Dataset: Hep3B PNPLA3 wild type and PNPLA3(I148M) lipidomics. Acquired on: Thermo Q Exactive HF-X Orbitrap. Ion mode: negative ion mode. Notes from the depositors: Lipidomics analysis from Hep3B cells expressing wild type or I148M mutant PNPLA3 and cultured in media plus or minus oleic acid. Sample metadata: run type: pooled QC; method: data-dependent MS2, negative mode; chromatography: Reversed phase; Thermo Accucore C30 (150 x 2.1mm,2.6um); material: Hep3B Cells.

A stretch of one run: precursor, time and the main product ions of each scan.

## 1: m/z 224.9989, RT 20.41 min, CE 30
59.0632 | 18
111.0051 | 100
144.8864 | 18
153.8219 | 20
176.1735 | 19
181.0082 | 49
224.9987 | 57

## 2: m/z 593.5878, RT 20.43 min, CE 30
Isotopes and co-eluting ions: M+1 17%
61.0468 | 35
65.8920 | 40
142.9312 | 42
214.9947 | 100
215.0060 | 85
302.8266 | 75
358.8400 | 41
508.1299 | 51

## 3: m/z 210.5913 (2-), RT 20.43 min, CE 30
51.3225 | 30
57.9915 | 36
61.2454 | 37
112.9843 | 81
180.8444 | 32
214.6329 | 40
214.6434 | 100
268.9922 | 34
290.9819 | 30
375.8073 | 36

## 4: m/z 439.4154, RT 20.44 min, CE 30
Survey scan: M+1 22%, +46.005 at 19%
77.0457 | 63
77.0781 | 60
99.0072 | 56
151.1083 | 54
302.8240 | 80
326.2379 | 65
377.7151 | 68
439.4149 | 100

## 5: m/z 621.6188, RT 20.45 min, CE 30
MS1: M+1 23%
60.9190 | 30
67.0173 | 36
188.1673 | 34
246.1101 | 37
302.8305 | 100
327.2233 | 44
474.0280 | 37

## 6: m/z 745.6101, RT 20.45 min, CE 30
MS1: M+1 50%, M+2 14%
68.9783 | 79
70.0716 | 98
95.9353 | 88
267.9384 | 96
327.9075 | 98
481.7541 | 90
657.1229 | 100

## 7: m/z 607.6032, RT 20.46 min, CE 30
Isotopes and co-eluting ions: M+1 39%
59.0087 | 48
98.9019 | 43
187.2085 | 45
215.0040 | 100
215.0156 | 46
245.2198 | 47
249.1364 | 48
302.8283 | 73
444.3733 | 43
584.8062 | 49

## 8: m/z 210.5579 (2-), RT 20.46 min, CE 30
52.7992 | 27
69.7132 | 24
70.0317 | 25
112.9846 | 100
114.4019 | 25
125.0306 | 25
183.9913 | 25
214.6405 | 71
368.8527 | 27
397.7441 | 24

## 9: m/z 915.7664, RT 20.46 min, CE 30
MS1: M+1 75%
86.0631 | 65
302.8250 | 100
326.0966 | 55
338.3210 | 61
352.3965 | 52
405.1275 | 61
564.8218 | 53
702.2894 | 84
802.4124 | 59
811.7155 | 66

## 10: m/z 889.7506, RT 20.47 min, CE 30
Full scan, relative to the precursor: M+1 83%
89.0976 | 39
181.0974 | 39
239.7974 | 40
302.8213 | 100
302.8445 | 42
433.2556 | 38
492.4420 | 43
567.3878 | 40
690.4920 | 44
744.8098 | 39

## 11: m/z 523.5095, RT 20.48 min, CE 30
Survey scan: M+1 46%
80.9918 | 45
89.0684 | 57
210.8411 | 100
210.8631 | 73
210.8671 | 73
272.8505 | 58
302.8262 | 86
343.3569 | 69
380.0350 | 59
523.5132 | 68

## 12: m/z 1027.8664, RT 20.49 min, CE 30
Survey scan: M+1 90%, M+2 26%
93.9550 | 30
302.8192 | 91
302.8409 | 100
318.2238 | 38
431.6541 | 34
704.2980 | 55
731.9709 | 41
758.8747 | 35
794.6339 | 35
931.8788 | 36
